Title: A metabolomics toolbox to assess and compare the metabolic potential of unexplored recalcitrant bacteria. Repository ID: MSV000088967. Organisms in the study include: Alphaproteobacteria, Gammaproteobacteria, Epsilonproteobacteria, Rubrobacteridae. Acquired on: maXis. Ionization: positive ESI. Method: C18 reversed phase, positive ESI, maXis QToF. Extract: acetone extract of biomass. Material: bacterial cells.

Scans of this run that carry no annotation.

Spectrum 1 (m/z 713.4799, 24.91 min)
<pre>
307.2637 : 29
308.2672 : 7
309.2795 : 35
310.2826 : 9
713.4807 : 999
</pre>

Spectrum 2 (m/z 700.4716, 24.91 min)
<pre>
281.2478 : 10
283.2632 : 17
307.2640 : 12
309.2802 : 15
310.2829 : 6
669.4545 : 17
669.9566 : 10
697.9985 : 21
698.4974 : 13
700.4733 : 999
</pre>

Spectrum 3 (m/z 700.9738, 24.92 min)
<pre>
307.2654 : 15
309.2788 : 17
669.4559 : 16
669.9565 : 8
698.4994 : 14
699.4644 : 226
700.9751 : 999
</pre>

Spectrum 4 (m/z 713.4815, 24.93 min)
<pre>
307.2637 : 39
308.2673 : 9
309.2796 : 43
310.2833 : 13
713.4816 : 999
</pre>

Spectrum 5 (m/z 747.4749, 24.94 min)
<pre>
713.4812 : 999
713.9831 : 832
714.4850 : 359
714.9854 : 120
715.4871 : 28
745.5075 : 43
</pre>

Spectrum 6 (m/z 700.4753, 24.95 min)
<pre>
226.9504 : 6
283.2633 : 32
284.2680 : 8
307.2628 : 23
308.2676 : 6
309.2786 : 16
669.4572 : 9
669.9570 : 6
697.9956 : 17
698.4999 : 19
700.4728 : 999
</pre>

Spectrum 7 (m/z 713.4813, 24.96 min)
<pre>
81.0698 : 6
307.2639 : 38
308.2677 : 11
309.2793 : 49
310.2828 : 14
713.4818 : 999
</pre>

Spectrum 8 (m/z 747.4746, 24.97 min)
<pre>
713.4819 : 999
713.9838 : 806
714.4851 : 368
714.9866 : 139
715.4890 : 31
745.5093 : 42
</pre>

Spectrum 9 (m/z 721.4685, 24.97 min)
<pre>
281.2472 : 31
307.2635 : 14
309.2794 : 44
310.2825 : 12
691.4691 : 71
691.9714 : 12
719.5107 : 88
721.4688 : 999
</pre>

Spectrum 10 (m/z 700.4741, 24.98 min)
<pre>
226.9520 : 8
283.2640 : 28
284.2666 : 7
307.2641 : 26
308.2682 : 5
309.2788 : 10
362.9273 : 6
697.9988 : 21
698.4977 : 15
700.4736 : 999
</pre>

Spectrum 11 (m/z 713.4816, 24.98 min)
<pre>
95.0857 : 5
307.2639 : 41
308.2675 : 9
309.2799 : 47
310.2830 : 13
713.4813 : 999
</pre>

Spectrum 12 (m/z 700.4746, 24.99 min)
<pre>
90.9767 : 10
226.9509 : 8
283.2638 : 28
284.2673 : 5
307.2641 : 24
308.2660 : 6
309.2798 : 8
697.9996 : 23
698.4982 : 12
700.4737 : 999
</pre>

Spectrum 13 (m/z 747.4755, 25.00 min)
<pre>
713.4821 : 999
713.9839 : 787
714.4853 : 380
714.9883 : 114
715.4891 : 34
745.5071 : 51
</pre>

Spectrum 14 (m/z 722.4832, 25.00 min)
<pre>
281.2464 : 22
309.2808 : 29
691.4691 : 97
691.9695 : 51
692.4735 : 15
720.0134 : 28
720.5135 : 25
722.4850 : 999
</pre>

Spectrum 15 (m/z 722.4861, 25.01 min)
<pre>
281.2482 : 22
309.2803 : 31
310.2846 : 11
691.4675 : 81
691.9725 : 48
692.4725 : 14
720.0123 : 29
720.5103 : 22
722.4860 : 999
</pre>

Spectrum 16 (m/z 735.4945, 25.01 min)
<pre>
307.2629 : 21
309.2791 : 23
669.4526 : 9
699.9665 : 9
700.4733 : 100
700.9760 : 78
701.4762 : 41
701.9783 : 18
735.4946 : 999
</pre>

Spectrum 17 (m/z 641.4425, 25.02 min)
<pre>
283.2629 : 16
309.2780 : 13
639.4573 : 23
639.5542 : 11
641.4419 : 999
</pre>

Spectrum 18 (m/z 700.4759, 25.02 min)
<pre>
90.9769 : 14
226.9522 : 20
283.2637 : 36
284.2675 : 9
307.2644 : 21
308.2680 : 6
362.9274 : 16
664.9446 : 6
669.4595 : 7
669.9600 : 6
698.0010 : 24
698.5020 : 21
700.4747 : 999
</pre>

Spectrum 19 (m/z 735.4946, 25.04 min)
<pre>
81.0697 : 5
307.2646 : 26
308.2673 : 8
309.2799 : 36
310.2854 : 7
700.4738 : 23
700.9762 : 14
701.4799 : 10
735.4955 : 999
</pre>

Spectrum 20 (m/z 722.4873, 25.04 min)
<pre>
281.2485 : 22
309.2804 : 25
310.2844 : 9
691.4698 : 36
691.9718 : 24
692.4752 : 9
720.0158 : 29
720.5149 : 30
722.4866 : 999
</pre>

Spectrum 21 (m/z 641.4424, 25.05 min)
<pre>
283.2643 : 27
639.4521 : 21
639.5520 : 17
641.4418 : 999
</pre>

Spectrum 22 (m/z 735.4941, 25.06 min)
<pre>
81.0699 : 5
307.2641 : 35
308.2680 : 9
309.2801 : 44
310.2832 : 10
700.4737 : 6
735.4947 : 999
</pre>

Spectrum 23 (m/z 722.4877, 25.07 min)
<pre>
281.2477 : 13
283.2625 : 15
307.2632 : 17
309.2784 : 27
691.4697 : 24
691.9704 : 16
720.0109 : 44
720.5121 : 17
722.4863 : 999
</pre>

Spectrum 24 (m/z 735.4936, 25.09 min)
<pre>
81.0698 : 5
307.2640 : 35
308.2679 : 11
309.2796 : 48
310.2832 : 12
735.4946 : 999
</pre>

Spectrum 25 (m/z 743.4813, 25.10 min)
<pre>
226.9524 : 14
265.9629 : 18
307.2654 : 14
309.2804 : 24
310.2829 : 12
709.9822 : 13
713.4828 : 94
713.9828 : 18
741.0107 : 14
741.5248 : 72
743.4832 : 999
</pre>

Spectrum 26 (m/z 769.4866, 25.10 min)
<pre>
90.9769 : 26
226.9520 : 36
362.9277 : 22
735.4948 : 999
735.9966 : 848
736.4982 : 385
737.0002 : 146
737.5028 : 36
</pre>

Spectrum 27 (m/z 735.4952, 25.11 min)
<pre>
95.0858 : 5
307.2645 : 38
308.2679 : 10
309.2801 : 48
310.2834 : 13
735.4948 : 999
</pre>

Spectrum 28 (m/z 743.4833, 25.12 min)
<pre>
226.9523 : 13
307.2631 : 14
309.2806 : 37
310.2828 : 10
713.4814 : 66
713.9838 : 21
741.5210 : 50
743.4822 : 999
</pre>

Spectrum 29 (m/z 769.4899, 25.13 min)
<pre>
90.9769 : 24
735.4946 : 999
735.9966 : 777
736.4979 : 340
736.9990 : 132
737.5006 : 40
</pre>

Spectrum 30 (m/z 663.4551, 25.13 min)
<pre>
295.2648 : 15
660.9818 : 26
661.4634 : 21
663.4566 : 999
</pre>

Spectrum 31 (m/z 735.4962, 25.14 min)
<pre>
95.0859 : 5
307.2643 : 43
308.2680 : 12
309.2798 : 53
310.2832 : 12
735.4953 : 999
</pre>

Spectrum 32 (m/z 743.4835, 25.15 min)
<pre>
90.9765 : 18
226.9517 : 27
307.2651 : 22
309.2798 : 36
713.4821 : 59
713.9815 : 20
741.5236 : 92
743.4840 : 999
</pre>

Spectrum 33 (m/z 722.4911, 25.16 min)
<pre>
283.2644 : 29
307.2639 : 20
309.2783 : 14
691.4716 : 11
720.0114 : 26
720.5115 : 21
722.4865 : 999
</pre>

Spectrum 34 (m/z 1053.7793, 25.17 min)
<pre>
727.4976 : 7
771.5231 : 45
772.5276 : 18
843.5450 : 12
844.5450 : 7
857.5604 : 7
1053.7794 : 999
</pre>

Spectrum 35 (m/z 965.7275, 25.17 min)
<pre>
683.4717 : 9
965.7275 : 999
</pre>

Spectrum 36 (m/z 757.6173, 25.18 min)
<pre>
722.4861 : 77
722.9894 : 95
723.4882 : 29
757.6166 : 999
</pre>

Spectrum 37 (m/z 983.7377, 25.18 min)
<pre>
981.7021 : 49
983.7380 : 999
</pre>

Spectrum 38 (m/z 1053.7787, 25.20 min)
<pre>
489.2690 : 5
727.4976 : 6
771.5224 : 46
772.5272 : 20
773.5304 : 6
843.5434 : 14
844.5458 : 8
857.5573 : 6
1053.7792 : 999
</pre>

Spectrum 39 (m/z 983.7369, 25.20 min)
<pre>
309.2810 : 15
981.6987 : 46
983.7366 : 999
</pre>

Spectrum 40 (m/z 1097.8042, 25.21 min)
<pre>
815.5508 : 62
816.5501 : 29
1097.8066 : 999
</pre>
